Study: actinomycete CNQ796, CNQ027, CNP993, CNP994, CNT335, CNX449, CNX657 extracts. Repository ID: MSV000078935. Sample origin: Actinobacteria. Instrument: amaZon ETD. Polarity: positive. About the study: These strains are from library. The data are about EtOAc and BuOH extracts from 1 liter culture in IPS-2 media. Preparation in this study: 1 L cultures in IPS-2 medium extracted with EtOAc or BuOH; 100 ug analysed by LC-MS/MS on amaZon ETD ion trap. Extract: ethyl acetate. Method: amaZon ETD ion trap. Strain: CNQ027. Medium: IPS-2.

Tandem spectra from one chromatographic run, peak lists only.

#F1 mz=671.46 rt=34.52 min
#1 (360.38, 375)
#2 (410.89, 389)
#3 (536.88, 339)
#4 (546.80, 238)
#5 (601.57, 215)
#6 (603.55, 839)
#7 (604.66, 999)
#8 (605.61, 217)
#9 (627.27, 229)
#10 (640.37, 211)
#11 (653.75, 212)
#12 (657.32, 445)
#13 (659.10, 215)
#14 (669.50, 976)

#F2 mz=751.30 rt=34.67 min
#1 (413.31, 790)
#2 (546.84, 313)
#3 (591.20, 275)
#4 (614.83, 865)
#5 (616.86, 322)
#6 (682.83, 999)
#7 (683.32, 246)
#8 (684.35, 296)
#9 (684.80, 282)
#10 (709.41, 535)
#11 (710.40, 280)
#12 (733.71, 317)
#13 (735.67, 233)
#14 (749.58, 306)

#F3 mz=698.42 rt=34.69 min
#1 (360.40, 999)
#2 (361.35, 281)
#3 (561.15, 71)
#4 (629.06, 80)
#5 (631.11, 44)

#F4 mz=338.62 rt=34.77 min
#1 (163.43, 43)
#2 (177.44, 50)
#3 (191.38, 41)
#4 (240.35, 50)
#5 (254.40, 63)
#6 (268.42, 48)
#7 (282.39, 54)
#8 (303.39, 926)
#9 (303.71, 85)
#10 (304.36, 196)
#11 (321.36, 999)
#12 (321.65, 83)
#13 (322.38, 211)

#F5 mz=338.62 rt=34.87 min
#1 (149.44, 61)
#2 (163.49, 45)
#3 (177.34, 41)
#4 (205.42, 46)
#5 (233.38, 63)
#6 (240.29, 51)
#7 (282.32, 58)
#8 (303.40, 856)
#9 (303.65, 70)
#10 (304.35, 219)
#11 (321.36, 999)
#12 (321.71, 53)
#13 (322.33, 216)

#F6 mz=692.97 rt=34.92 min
#1 (352.92, 189)
#2 (420.91, 497)
#3 (430.94, 202)
#4 (488.89, 348)
#5 (556.85, 999)
#6 (623.19, 123)
#7 (623.91, 116)
#8 (624.88, 758)
#9 (625.78, 150)
#10 (626.83, 135)
#11 (645.46, 144)
#12 (678.06, 120)
#13 (680.16, 175)
#14 (680.94, 158)

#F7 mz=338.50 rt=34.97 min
#1 (135.52, 45)
#2 (149.53, 49)
#3 (163.44, 60)
#4 (177.41, 47)
#5 (233.30, 47)
#6 (240.36, 51)
#7 (247.37, 54)
#8 (254.35, 52)
#9 (303.40, 983)
#10 (303.64, 77)
#11 (304.36, 185)
#12 (321.38, 999)
#13 (321.66, 128)
#14 (322.36, 169)

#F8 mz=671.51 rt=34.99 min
#1 (400.81, 301)
#2 (410.85, 628)
#3 (420.91, 224)
#4 (468.85, 202)
#5 (536.82, 585)
#6 (546.82, 286)
#7 (603.59, 249)
#8 (604.79, 524)
#9 (605.51, 267)
#10 (640.48, 340)
#11 (640.98, 235)
#12 (651.68, 248)
#13 (660.01, 213)
#14 (669.51, 999)
